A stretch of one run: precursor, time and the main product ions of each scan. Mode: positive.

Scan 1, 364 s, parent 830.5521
    227.1807 Th / 558
    812.9183 Th / 259
    813.5547 Th / 1000

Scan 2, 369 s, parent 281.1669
    108.9921 Th / 58
    109.1016 Th / 95
    120.9575 Th / 57
    129.0527 Th / 57
    149.0240 Th / 727
    150.0275 Th / 963
    151.0289 Th / 1000
    245.2262 Th / 68

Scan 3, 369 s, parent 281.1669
    149.0074 Th / 102
    150.0633 Th / 177
    151.0171 Th / 144
    205.0703 Th / 271
    206.1242 Th / 478
    207.0637 Th / 1000
    263.2132 Th / 53

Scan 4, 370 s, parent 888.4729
    255.2148 Th / 243
    256.1479 Th / 211
    283.1636 Th / 147
    385.2221 Th / 186
    455.1803 Th / 156
    479.8057 Th / 206
    493.2536 Th / 1000
    510.5828 Th / 121
    540.1043 Th / 153
    569.4551 Th / 163
    579.2682 Th / 123
    603.8521 Th / 178
    609.5104 Th / 308
    610.3062 Th / 661
    678.8853 Th / 134
    687.0519 Th / 170
    701.4467 Th / 115
    703.5093 Th / 452
    724.6657 Th / 203
    736.5075 Th / 245
    737.3463 Th / 625
    775.1960 Th / 273
    776.8740 Th / 225
    777.5582 Th / 228
    783.3209 Th / 245
    790.4676 Th / 143
    803.4885 Th / 142
    806.5662 Th / 405
    807.4182 Th / 214
    808.8985 Th / 179
    821.1800 Th / 219
    853.0668 Th / 168
    866.7047 Th / 421
    870.7648 Th / 211
    871.6737 Th / 380
    888.4851 Th / 450

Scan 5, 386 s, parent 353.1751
    142.8619 Th / 1000
    235.1616 Th / 58
    239.1850 Th / 49
    259.2762 Th / 43
    281.3026 Th / 113
    295.1693 Th / 44
    335.3009 Th / 248
    336.2540 Th / 489

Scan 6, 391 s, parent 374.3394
    116.0856 Th / 311
    146.1084 Th / 55
    149.1885 Th / 47
    152.1205 Th / 168
    174.1010 Th / 994
    175.0123 Th / 111
    187.1554 Th / 141
    197.0458 Th / 57
    200.9426 Th / 50
    213.2175 Th / 108
    228.2717 Th / 107
    229.2576 Th / 118
    241.2195 Th / 898
    246.2899 Th / 66
    255.3114 Th / 212
    277.2329 Th / 101
    281.1723 Th / 57
    286.1267 Th / 99
    290.2811 Th / 112
    293.1656 Th / 98
    303.2844 Th / 75
    306.3668 Th / 99
    311.2720 Th / 120
    316.3920 Th / 920
    317.2811 Th / 73
    329.2770 Th / 157
    331.2721 Th / 96
    333.0987 Th / 86
    336.3719 Th / 146
    355.2596 Th / 91
    356.2151 Th / 1000
    357.3196 Th / 984

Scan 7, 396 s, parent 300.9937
    223.1130 Th / 297
    240.2336 Th / 345
    300.9939 Th / 1000

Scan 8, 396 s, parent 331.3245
    268.2646 Th / 126
    269.2683 Th / 298
    270.2714 Th / 1000
    331.3283 Th / 111

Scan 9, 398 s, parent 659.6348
    255.2821 Th / 318
    256.2831 Th / 223
    297.1319 Th / 153
    319.0214 Th / 116
    330.3386 Th / 1000
    357.1588 Th / 129
    363.2564 Th / 160
    397.2090 Th / 106
    402.3483 Th / 104
    429.2672 Th / 164
    458.6583 Th / 164
    460.3255 Th / 230
    461.6920 Th / 132
    466.4267 Th / 137
    467.4218 Th / 231
    471.4597 Th / 151
    478.5162 Th / 109
    479.3233 Th / 162
    496.6584 Th / 110
    497.2968 Th / 135
    517.3814 Th / 305
    535.2839 Th / 168
    536.4509 Th / 105
    557.9416 Th / 153
    564.3607 Th / 104
    575.2010 Th / 130
    577.3202 Th / 810
    582.6947 Th / 115
    599.3413 Th / 178
    600.7930 Th / 166
    601.5139 Th / 305
    606.8749 Th / 145
    615.9199 Th / 186
    631.7720 Th / 141
    641.4557 Th / 513
    642.5318 Th / 789

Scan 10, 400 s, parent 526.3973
    227.2165 Th / 239
    385.3255 Th / 254
    508.8753 Th / 139
    509.5599 Th / 1000

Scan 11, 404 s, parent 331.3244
    115.0872 Th / 56
    268.2653 Th / 133
    269.2683 Th / 288
    270.2716 Th / 1000

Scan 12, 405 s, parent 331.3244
    268.3278 Th / 198
    269.3017 Th / 1000
    270.2991 Th / 432

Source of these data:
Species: Homo sapiens
Mass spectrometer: LTQ Orbitrap Velos
Study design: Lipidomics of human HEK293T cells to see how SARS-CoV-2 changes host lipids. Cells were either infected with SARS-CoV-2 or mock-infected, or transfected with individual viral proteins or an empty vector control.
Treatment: viral protein NSP8 plasmid
Time: 48 h
Strain: HEK293T
Material: cells
Dataset: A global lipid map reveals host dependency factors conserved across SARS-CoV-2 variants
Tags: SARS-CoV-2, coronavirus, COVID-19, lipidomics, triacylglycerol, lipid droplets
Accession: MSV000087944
